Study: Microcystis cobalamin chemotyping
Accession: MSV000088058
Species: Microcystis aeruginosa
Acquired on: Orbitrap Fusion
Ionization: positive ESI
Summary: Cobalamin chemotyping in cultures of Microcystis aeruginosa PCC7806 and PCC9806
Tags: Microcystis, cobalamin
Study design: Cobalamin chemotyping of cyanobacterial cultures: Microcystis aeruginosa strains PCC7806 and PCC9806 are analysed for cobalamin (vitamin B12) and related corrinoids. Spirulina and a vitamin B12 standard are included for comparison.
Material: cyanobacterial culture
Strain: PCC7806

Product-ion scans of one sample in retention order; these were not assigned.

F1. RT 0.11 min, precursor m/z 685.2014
65.8946	51
73.0474	211
80.8933	46
91.0577	492
149.0445	112
167.0544	304
168.0543	57
225.0423	193
226.0439	118
239.0948	383
240.0957	184
285.0081	133
286.0111	62
299.0609	173
324.9859	65
341.0189	81
355.0689	439
356.0696	416
359.0273	855
360.0280	999
373.0825	82
418.9972	81
419.9947	75
429.0885	355
430.0876	746

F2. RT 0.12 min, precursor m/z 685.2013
63.0083	48
73.0473	250
91.0576	468
149.0451	95
160.9422	61
167.0553	246
194.0416	58
221.0841	126
225.0415	318
226.0423	110
239.0938	479
240.0953	280
285.0090	154
286.0119	84
299.0609	231
300.0625	116
335.8816	154
335.9181	79
335.9439	86
341.0194	66
355.0696	424
356.0695	442
359.0274	999
360.0277	864
429.0873	359
430.0890	821
530.6924	75
598.7328	70

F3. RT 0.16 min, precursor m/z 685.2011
73.0473	211
82.9076	76
91.0576	572
149.0446	88
167.0551	288
168.0565	56
221.0840	127
225.0412	276
226.0417	160
239.0943	468
240.0960	279
269.8996	64
272.1476	68
285.0074	172
286.0089	119
299.0615	217
300.0623	163
335.8569	163
355.0694	462
356.0703	519
359.0274	999
359.0695	80
360.0283	992
373.0784	78
382.6899	64
419.9986	83
429.0870	421
430.0881	905

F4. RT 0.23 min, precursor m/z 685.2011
57.9158	54
73.0473	168
91.0575	524
115.8879	55
149.0447	109
167.0550	224
221.0837	61
222.0866	68
225.0418	267
226.0429	138
239.0939	400
240.0958	185
285.0083	125
286.0089	85
299.0614	160
300.0621	225
335.8502	156
335.8906	152
335.9689	69
341.0190	131
355.0690	370
356.0708	466
359.0277	999
360.0274	912
374.0782	80
429.0880	435
430.0893	797

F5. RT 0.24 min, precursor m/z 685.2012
57.8909	46
73.0474	139
82.9038	63
91.0577	477
149.0447	118
167.0549	280
168.0559	56
198.7823	54
221.0835	73
222.0866	61
225.0429	247
239.0942	384
240.0963	207
285.0084	178
286.0085	91
299.0607	179
300.0605	83
335.8698	206
355.0683	412
356.0697	408
359.0273	899
360.0276	999
401.9859	61
418.9948	92
419.9948	89
429.0862	312
430.0890	655
435.6594	60
502.5032	77
640.0808	73

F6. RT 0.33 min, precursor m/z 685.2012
73.0474	183
86.0761	56
91.0575	528
102.0181	64
117.8934	74
149.0449	109
167.0548	387
168.0563	60
221.0844	93
225.0217	57
225.0419	335
226.0419	80
239.0947	421
240.0965	273
272.1805	71
285.0101	200
286.0093	87
299.0627	182
300.0634	104
318.7609	73
335.8967	177
335.9476	74
341.0164	89
355.0706	381
356.0690	473
359.0274	999
360.0274	858
424.9204	87
429.0895	393
430.0889	518
448.2108	70

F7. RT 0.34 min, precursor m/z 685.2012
50.8977	59
68.0446	64
69.0450	63
73.0473	181
77.0089	65
91.0578	501
136.9136	73
149.0452	100
167.0549	252
225.0419	250
225.2521	77
226.0426	121
239.0938	481
240.0949	229
273.3229	78
285.0094	156
286.0083	143
293.8680	73
297.9422	80
299.0615	223
335.8869	240
335.9749	77
342.0226	86
355.0675	394
356.0695	450
359.0275	967
360.0288	999
419.9915	96
424.9087	97
429.0873	390
430.0885	807
670.4943	95

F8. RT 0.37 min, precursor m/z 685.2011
73.0474	135
91.0576	493
167.0552	236
221.0844	103
225.0418	277
226.0439	82
239.0944	455
240.0957	172
285.0090	116
286.0079	110
299.0608	190
300.0623	219
335.8813	185
335.9204	149
341.0181	83
355.0678	395
356.0703	454
359.0267	999
360.0267	867
419.9938	85
429.0895	346
430.0879	754
457.2934	77
481.2940	78
650.9461	75

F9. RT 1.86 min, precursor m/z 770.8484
80.9483	35
90.9769	131
98.9195	20
158.9637	135
216.9221	62
218.9187	30
226.9509	999
234.8933	53
242.9244	30
288.9210	21
294.9384	64
304.8946	48
362.9251	265
430.9123	145

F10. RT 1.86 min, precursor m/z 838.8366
80.9483	177
82.9453	52
90.9768	258
96.9220	45
112.8957	59
115.0340	39
147.9699	41
158.9639	239
177.8313	39
202.8496	39
206.8951	42
208.8918	58
216.9223	284
218.9858	42
226.9509	999
232.8970	87
234.8922	54
264.8509	66
266.8493	55
272.9421	56
288.9209	58
294.9388	88
304.8951	107
362.9254	292
382.7667	47
391.6971	40
392.7944	79
401.4682	51
430.9134	312
454.0690	55
503.1888	44
547.8217	44
654.5043	44
703.8951	47
746.3066	63

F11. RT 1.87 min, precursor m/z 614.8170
80.9483	617
82.9454	125
90.9771	106
96.9220	306
98.9194	230
114.8929	77
138.9057	53
158.9640	110
174.1994	40
196.8649	353
198.8620	175
206.8940	217
208.8903	69
216.9222	999
218.9193	76
224.8641	204
226.8629	48
226.9509	516
232.8962	251
234.8933	279
254.8233	590
254.8832	43
256.8202	483
258.8161	49
260.8136	49
264.8513	103
266.8503	71
274.7917	57
284.8199	57
312.7791	66
312.8820	44
314.7792	63
342.8694	177
352.8957	87
372.7380	58
430.6959	67

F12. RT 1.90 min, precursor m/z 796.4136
112.8954	206
114.8928	133
196.8647	106
212.8384	193
214.8355	99
254.8235	227
256.8201	270
270.7972	557
272.7943	624
274.7908	172
312.7822	128
314.7787	97
328.7574	136
330.7531	241
370.7401	97
372.7365	152
386.7136	328
388.7102	694
390.7089	225
398.7363	85
430.6971	289
432.6933	146
444.6730	369
446.6699	999
448.6667	657
488.6523	118
490.6526	129
560.5906	100
562.5854	553
564.5836	612
580.5557	329
582.5537	625
584.5502	186
620.5462	207
622.5413	201
680.4958	230

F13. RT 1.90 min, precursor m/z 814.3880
112.8958	999
114.8931	418
181.1160	58
214.8341	83
270.7975	236
272.7946	261
274.7906	77
286.7706	155
288.7669	392
290.7654	147
328.7548	73
330.7516	133
346.7823	72
388.7114	305
390.7072	186
404.6852	248
406.6824	247
446.6710	336
448.6659	298
450.6631	92
508.6183	78
520.6022	254
522.6022	354
524.5981	152
564.5828	203
578.5616	160
580.5594	343
582.5556	326
600.5255	104
622.5436	86
624.5364	116
638.5111	131
640.5131	144
672.2106	91
698.4731	157
747.2198	106

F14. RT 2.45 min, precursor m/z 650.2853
59.0498	95
69.0340	42
71.0497	56
77.0601	64
77.9974	42
82.9045	44
83.0494	185
85.0287	811
85.0653	121
87.0445	367
97.0286	526
99.0443	155
111.0444	286
115.0390	459
117.0549	100
127.0388	59
129.0542	257
130.0163	52
143.0700	218
161.0804	999
165.0535	53
181.0490	58
183.0645	54
207.0637	60
213.0748	94
225.0746	370
255.0847	155
257.1004	310
273.0949	86
335.8958	58
335.9310	182
335.9749	88
525.6290	60

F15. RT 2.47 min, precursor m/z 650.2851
59.0498	100
71.0500	87
77.0602	51
83.0495	165
85.0288	870
85.0651	102
87.0444	394
97.0286	562
99.0444	151
111.0441	449
115.0390	526
117.0545	105
125.0597	71
129.0546	314
143.0702	240
161.0804	999
165.8703	48
181.0492	73
185.9747	46
213.0754	81
220.0143	52
225.0749	408
239.0912	75
255.0852	191
257.1013	335
273.0956	139
323.1339	47
397.8043	53
568.3158	52

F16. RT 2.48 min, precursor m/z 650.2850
59.0498	107
60.0364	55
71.9428	57
78.9899	68
83.0494	180
85.0287	893
87.0444	312
97.0286	525
99.0441	160
111.0440	317
115.0389	286
117.0545	69
129.0542	375
143.0696	287
161.0805	999
181.0495	86
190.1090	76
213.0751	108
225.0748	330
255.0850	98
257.1010	350
273.0954	153
323.1337	106
335.8951	138
335.9333	244
424.9977	104

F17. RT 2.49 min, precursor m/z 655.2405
60.9421	56
66.0651	55
120.9019	69
136.0613	69
137.1519	62
174.0917	82
335.8930	209
335.9319	144
655.2411	999

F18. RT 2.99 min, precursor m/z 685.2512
73.0471	31
78.0100	31
82.9101	31
82.9149	34
91.0577	88
200.0528	38
225.0437	48
235.9387	33
239.0939	80
240.0968	39
335.9144	57
335.9537	106
336.0199	36
336.0936	34
355.0662	66
356.0687	73
359.0280	207
360.0279	157
430.0888	79
489.3273	34
509.1818	177
672.7277	39
685.2513	999

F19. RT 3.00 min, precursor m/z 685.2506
73.0476	23
82.9137	27
91.0577	45
167.0547	29
223.2737	28
225.0415	41
239.0944	72
240.0945	36
285.0071	28
325.3777	29
327.2103	28
335.9357	57
335.9737	61
342.0224	33
355.0696	56
356.0694	55
359.0274	106
360.0289	119
375.1266	65
388.9061	26
414.7452	29
429.0867	48
430.0884	96
509.1820	188
543.6699	31
685.2509	999

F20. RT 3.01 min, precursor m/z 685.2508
73.0472	41
91.0576	120
167.0552	54
225.0398	74
239.0943	118
299.0621	47
305.0275	41
335.9200	91
335.9610	126
353.9146	45
355.0703	100
356.0677	77
359.0286	216
360.0286	223
375.1265	65
429.0877	102
430.0894	180
509.1838	131
526.7469	46
554.7476	49
650.9166	50
685.2498	999

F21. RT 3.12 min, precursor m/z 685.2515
82.9153	37
91.0576	110
225.0109	45
239.0939	101
335.9207	40
335.9628	142
355.0655	59
356.0699	71
359.0258	178
360.0274	207
375.1256	85
419.9966	46
426.4229	44
429.0874	57
430.0882	96
509.1854	223
685.2500	999

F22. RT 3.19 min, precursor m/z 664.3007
59.0497	93
71.0498	90
83.0496	185
85.0288	911
85.0652	124
87.0444	304
91.0716	55
97.0286	671
99.0443	174
111.0441	566
115.0387	370
117.0547	102
127.0390	101
129.0543	388
143.0700	240
145.0495	192
161.0806	999
163.0596	475
213.0753	78
225.0756	336
255.0867	292
257.1005	247
273.0968	103
335.9157	126
335.9525	109
336.0331	75
644.8260	62

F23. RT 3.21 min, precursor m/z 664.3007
59.0499	117
71.0498	60
83.0496	149
85.0288	737
87.0443	224
97.0288	440
99.0441	138
111.0441	455
115.0391	386
127.0391	116
129.0545	247
143.0702	225
145.0488	132
161.0804	999
163.0598	328
213.0744	71
225.0754	401
237.0759	69
255.0863	255
257.1016	255
273.0960	144
300.9907	67
538.3371	70

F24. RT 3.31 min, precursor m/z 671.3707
70.0656	117
84.0811	57
117.0017	47
129.1021	123
147.0761	117
199.1070	59
218.1134	278
227.1021	309
228.9149	55
232.8234	50
274.8976	50
298.1386	368
335.9014	132
335.9406	94
425.0322	68
425.0867	55
444.2081	999
671.3710	640

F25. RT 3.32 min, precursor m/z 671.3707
70.0658	109
78.9450	50
100.1098	57
116.9357	63
129.1020	75
147.0761	120
179.9489	68
199.1066	91
218.1133	420
227.1019	359
298.1390	390
321.1607	64
441.0252	67
444.2074	999
671.3710	333

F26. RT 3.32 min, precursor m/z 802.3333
82.9048	29
120.0807	299
126.0548	28
138.0548	81
168.0651	82
186.0755	115
187.0715	116
187.0848	26
192.9498	23
204.0862	441
221.2653	22
240.1582	22
274.8235	28
306.1440	999
335.8824	26
335.9283	85
371.1883	21
424.9906	29
525.1385	23
656.2697	20
746.1427	32
747.4022	31

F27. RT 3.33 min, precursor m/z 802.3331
69.9490	20
120.0808	291
126.0550	31
138.0545	73
168.0653	92
186.0758	149
187.0710	116
204.0861	444
294.1849	20
306.1442	999
324.1558	35
479.1841	29
494.5023	20
592.0642	23
701.5304	23

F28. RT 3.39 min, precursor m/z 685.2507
73.0473	51
85.9875	40
91.0575	105
167.0546	80
225.0418	52
226.0436	44
239.0935	99
250.2175	49
300.0916	52
335.8796	95
335.9200	134
336.7443	49
355.0709	46
356.0690	109
359.0269	177
360.0279	176
375.1248	90
429.0882	73
430.0877	120
509.1831	201
685.2509	999

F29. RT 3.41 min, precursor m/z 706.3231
59.0498	60
75.0445	101
97.0650	41
99.0442	286
101.0599	26
113.0597	30
125.0597	40
129.0909	36
145.0859	86
152.0564	999
157.0856	96
189.1123	65
221.1128	32
298.1137	50
301.1385	54
313.1380	28
327.1521	22
377.1898	28
391.2060	211
409.2171	152

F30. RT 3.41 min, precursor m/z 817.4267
59.0498	180
71.0497	39
75.0445	396
89.0600	20
97.0649	120
99.0442	999
101.0599	104
113.0596	116
115.0754	23
125.0597	122
129.0909	124
145.0856	327
157.0856	350
164.0701	48
189.1117	348
203.1020	26
221.1123	110
224.9889	21
233.1125	30
245.1129	31
269.1120	59
277.1396	33
301.1384	248
313.1378	114
327.1544	71
335.9081	44
359.1826	38
377.1925	37
391.2066	776
409.2166	634
610.3354	21
